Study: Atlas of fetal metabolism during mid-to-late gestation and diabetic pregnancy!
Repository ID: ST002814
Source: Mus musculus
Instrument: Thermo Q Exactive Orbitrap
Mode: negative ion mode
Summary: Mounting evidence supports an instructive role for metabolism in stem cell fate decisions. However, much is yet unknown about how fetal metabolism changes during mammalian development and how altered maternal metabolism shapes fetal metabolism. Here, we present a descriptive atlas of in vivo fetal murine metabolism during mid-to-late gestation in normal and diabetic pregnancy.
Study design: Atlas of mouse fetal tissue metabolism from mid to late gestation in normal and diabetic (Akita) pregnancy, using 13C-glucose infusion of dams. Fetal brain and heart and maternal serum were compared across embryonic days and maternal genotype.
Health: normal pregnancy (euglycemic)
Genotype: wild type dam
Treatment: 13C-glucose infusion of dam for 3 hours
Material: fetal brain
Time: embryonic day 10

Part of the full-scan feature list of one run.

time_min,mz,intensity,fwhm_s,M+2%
0.66,94.9916,1.3e4,55,-
0.95,182.9908,8.2e4,67,-
0.95,166.0646,1.8e4,24,-
0.95,166.0249,1.1e4,44,-
1.00,182.9762,2.2e4,38,-
1.00,184.9532,2.0e4,34,-
1.00,166.0470,2.0e4,37,-
1.00,184.9934,1.1e4,34,-
1.06,182.9799,2.7e4,31,-
1.06,184.9862,2.6e4,14,-
1.06,166.0751,2.5e4,31,-
1.18,183.0303,8.5e4,24,-
1.18,185.0281,2.9e4,27,-
1.18,166.1111,2.5e4,21,-
1.29,166.0314,1.4e4,17,-
1.40,808.5101,1.7e5,14,-
1.44,762.5059,2.6e5,20,-
1.44,788.5208,2.6e5,29,-
1.44,746.5111,2.4e5,31,-
1.44,77.4778,2.2e5,20,-
1.44,428.2071,2.0e5,23,-
1.44,740.5214,1.7e5,29,-
1.44,742.5369,1.6e5,37,-
1.44,337.3103,1.5e5,31,-
1.49,240.0583,2.7e5,22,-
1.49,223.0274,2.7e5,26,-
1.49,840.5373,2.5e5,25,-
1.49,681.2949,2.2e5,20,-
1.49,564.3428,2.1e5,26,-
1.49,166.0392,2.0e5,31,-
1.49,547.2250,1.9e5,17,-
1.49,473.2806,1.7e5,20,-
1.49,241.0554,1.6e5,25,-
1.49,367.3573,1.4e5,12,-
1.54,843.5904,2.7e5,14,-
1.54,250.1443,2.5e5,11,-
1.54,716.5212,2.2e5,28,-
1.54,714.5063,1.9e5,23,-
1.54,183.0099,1.8e5,20,-
1.54,327.2330,1.8e5,22,-
1.54,136.8214,1.8e5,22,-
1.54,121.5719,1.7e5,17,-
1.54,637.3052,1.7e5,26,-
1.54,91.0205,1.1e5,14,-
1.58,371.2795,2.3e5,23,-
1.58,546.9338,2.3e5,25,-
1.58,613.5402,2.3e5,22,-
1.58,267.2322,2.1e5,25,-
1.58,283.2333,2.1e5,23,-
1.58,310.3110,2.0e5,31,-
1.58,341.1781,1.9e5,22,-
1.58,279.1628,1.8e5,25,-
1.58,341.2696,1.8e5,17,-
1.58,639.1506,1.4e5,25,-
1.63,869.5713,2.6e5,34,-
1.63,145.0492,2.6e5,25,-
1.63,293.1770,2.5e5,25,-
1.63,227.2193,2.4e5,14,-
1.63,270.2070,2.3e5,17,-
1.63,241.1803,2.0e5,20,-
1.63,403.3058,1.8e5,22,-
1.63,225.1851,1.8e5,17,-
1.63,373.0442,1.8e5,20,-
1.63,354.2178,1.8e5,34,-
1.67,299.2009,2.7e5,17,-
1.67,285.2062,2.6e5,26,-
1.67,412.1757,2.2e5,20,-
1.67,183.1378,2.2e5,14,-
1.67,373.2948,2.0e5,14,-
1.67,243.1959,1.9e5,14,-
1.67,428.1825,1.8e5,23,-
1.67,322.2380,1.8e5,23,-
1.67,233.1539,1.7e5,28,-
1.67,278.1992,1.7e5,17,-
1.67,278.3718,1.6e5,23,-
1.67,199.1393,1.5e5,17,-
1.67,547.4262,1.5e5,40,-
1.67,344.2798,1.5e5,14,-
1.67,313.1804,1.4e5,20,-
1.67,429.1544,1.4e5,11,-
1.72,280.2384,2.7e5,17,-
1.72,329.2325,2.6e5,20,-
1.72,767.5267,2.4e5,31,-
1.72,287.2221,2.0e5,17,-
1.72,281.2151,2.0e5,20,-
1.72,350.2462,1.5e5,17,-
1.72,278.1275,1.3e5,17,-
1.72,800.5585,1.3e5,26,-
1.72,229.1437,1.2e5,26,-
1.72,307.2113,1.2e5,14,-
1.72,197.1172,9.5e4,17,-
1.72,330.2637,9.3e4,14,-
1.77,387.0240,2.6e5,14,-
1.77,580.3238,2.6e5,20,-
1.77,184.1331,2.5e5,14,-
1.77,227.1279,2.2e5,20,-
1.77,270.1161,1.9e5,11,-
1.77,500.2764,1.7e5,20,-
1.77,315.1959,1.6e5,14,-
1.77,235.1696,1.6e5,31,-
